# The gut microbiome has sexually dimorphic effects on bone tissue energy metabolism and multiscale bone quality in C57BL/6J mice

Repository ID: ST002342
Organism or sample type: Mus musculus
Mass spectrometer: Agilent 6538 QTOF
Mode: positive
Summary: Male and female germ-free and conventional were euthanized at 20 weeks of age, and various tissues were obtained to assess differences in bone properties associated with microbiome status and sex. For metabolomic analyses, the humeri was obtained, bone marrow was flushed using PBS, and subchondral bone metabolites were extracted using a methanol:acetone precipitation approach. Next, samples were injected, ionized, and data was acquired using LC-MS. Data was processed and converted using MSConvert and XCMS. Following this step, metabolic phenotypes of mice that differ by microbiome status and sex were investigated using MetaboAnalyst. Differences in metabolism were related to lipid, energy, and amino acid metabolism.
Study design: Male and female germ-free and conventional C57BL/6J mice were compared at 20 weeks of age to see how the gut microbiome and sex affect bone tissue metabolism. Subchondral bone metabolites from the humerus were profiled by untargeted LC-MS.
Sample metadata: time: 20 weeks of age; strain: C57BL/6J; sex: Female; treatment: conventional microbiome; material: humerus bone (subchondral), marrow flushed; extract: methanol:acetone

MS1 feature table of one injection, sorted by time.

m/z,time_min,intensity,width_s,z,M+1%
480.811,22.03,1.6e3,8,-,-
681.704,22.03,1.6e3,10,-,-
766.675,22.03,1.5e3,11,-,-
192.941,22.05,4.6e3,18,-,-
335.879,22.05,4.5e3,18,-,-
165.922,22.05,3.3e3,23,-,-
252.893,22.05,1.8e3,14,-,-
621.746,22.05,1.8e3,16,-,-
451.788,22.05,1.7e3,19,-,-
623.742,22.05,1.6e3,14,-,-
590.809,22.05,1.5e3,11,-,-
337.877,22.05,1.5e3,8,-,-
650.763,22.05,1.4e3,8,-,-
426.767,22.05,1.2e3,10,-,-
308.859,22.08,4.2e3,27,-,-
310.855,22.08,3.4e3,15,-,-
148.089,22.08,3.3e3,22,-,-
393.833,22.08,3.2e3,15,-,-
281.839,22.08,2.8e3,30,-,-
223.878,22.08,2.3e3,25,-,-
505.829,22.08,2.3e3,14,-,-
563.787,22.08,2.2e3,12,-,-
362.897,22.08,2.1e3,15,-,-
142.945,22.08,2.1e3,33,-,-
256.818,22.08,1.5e3,7,-,-
706.718,22.08,1.4e3,10,-,-
335.872,22.10,5.4e3,11,-,-
277.917,22.10,3.1e3,22,-,-
420.853,22.10,2.8e3,16,-,-
366.816,22.10,1.8e3,22,-,-
116.102,22.12,1.9e3,7,-,-
114.088,22.14,1.4e3,14,-,-
174.143,22.17,3.8e3,110,-,-
124.470,22.17,2.8e3,18,-,-
175.118,22.17,2.8e3,41,-,-
124.489,22.17,2.7e3,19,-,-
172.089,22.17,2.4e3,31,-,-
189.134,22.17,1.7e3,16,-,-
333.156,22.17,1.5e3,5,-,-
705.573,22.17,1.3e3,10,-,-
158.066,22.19,2.3e3,15,-,-
124.625,22.19,1.8e3,10,-,-
386.873,22.19,1.8e3,11,-,-
124.633,22.19,1.6e3,18,-,-
291.864,22.19,1.5e3,7,-,-
124.714,22.19,1.3e3,15,-,-
124.446,22.21,3.3e3,14,-,-
158.070,22.21,2.8e3,22,-,-
225.875,22.21,2.0e3,25,-,-
122.080,22.23,2.1e3,14,-,-
124.598,22.23,1.9e3,18,-,-
301.895,22.23,1.7e3,12,-,-
218.103,22.23,1.6e3,8,-,-
289.155,22.28,4.1e3,101,-,-
161.106,22.28,2.6e3,22,-,-
389.243,22.28,1.9e3,18,-,-
245.095,22.30,3.8e3,101,-,-
133.072,22.30,1.9e3,31,-,-
311.923,22.32,2.9e3,29,-,-
259.108,22.32,2.6e3,46,-,-
355.272,22.32,2.0e3,15,-,-
369.880,22.32,2.0e3,19,-,-
341.260,22.32,1.6e3,14,-,-
245.133,22.35,3.6e3,48,-,-
437.867,22.35,3.0e3,45,-,-
153.116,22.35,2.7e3,15,-,-
453.164,22.37,2.5e3,15,-,-
410.847,22.37,2.2e3,14,-,-
167.147,22.37,1.9e3,10,-,-
233.911,22.37,1.6e3,8,-,-
206.890,22.39,3.9e3,50,-,-
208.886,22.39,2.6e3,25,-,-
215.083,22.39,2.5e3,12,-,-
262.129,22.39,2.4e3,33,-,-
379.913,22.39,1.9e3,15,-,-
124.357,22.42,2.5e3,14,-,-
161.013,22.44,2.0e3,11,-,-
338.337,22.44,1.7e3,34,-,-
124.497,22.44,1.7e3,8,-,-
124.326,22.46,2.8e3,7,-,-
709.819,22.46,2.6e3,12,-,-
550.620,22.48,3.9e3,57,-,-
410.854,22.48,2.4e3,15,-,-
217.077,22.48,2.1e3,15,-,-
447.901,22.51,3.9e3,45,-,-
332.325,22.51,2.3e3,11,-,-
389.243,22.51,1.9e3,8,-,-
303.135,22.51,1.8e3,25,-,-
282.271,22.53,2.3e3,18,-,-
420.882,22.57,6.6e3,16,-,-
252.871,22.57,2.6e3,14,-,-
296.289,22.57,2.2e3,10,-,-
215.119,22.60,4.0e3,135,-,-
331.204,22.60,2.6e3,33,-,-
285.329,22.62,4.0e3,68,-,-
709.810,22.62,2.4e3,14,-,-
135.102,22.64,3.8e3,40,-,-
557.874,22.64,2.0e3,5,-,-
133.956,22.67,3.2e3,35,-,-
573.840,22.67,2.8e3,46,-,-
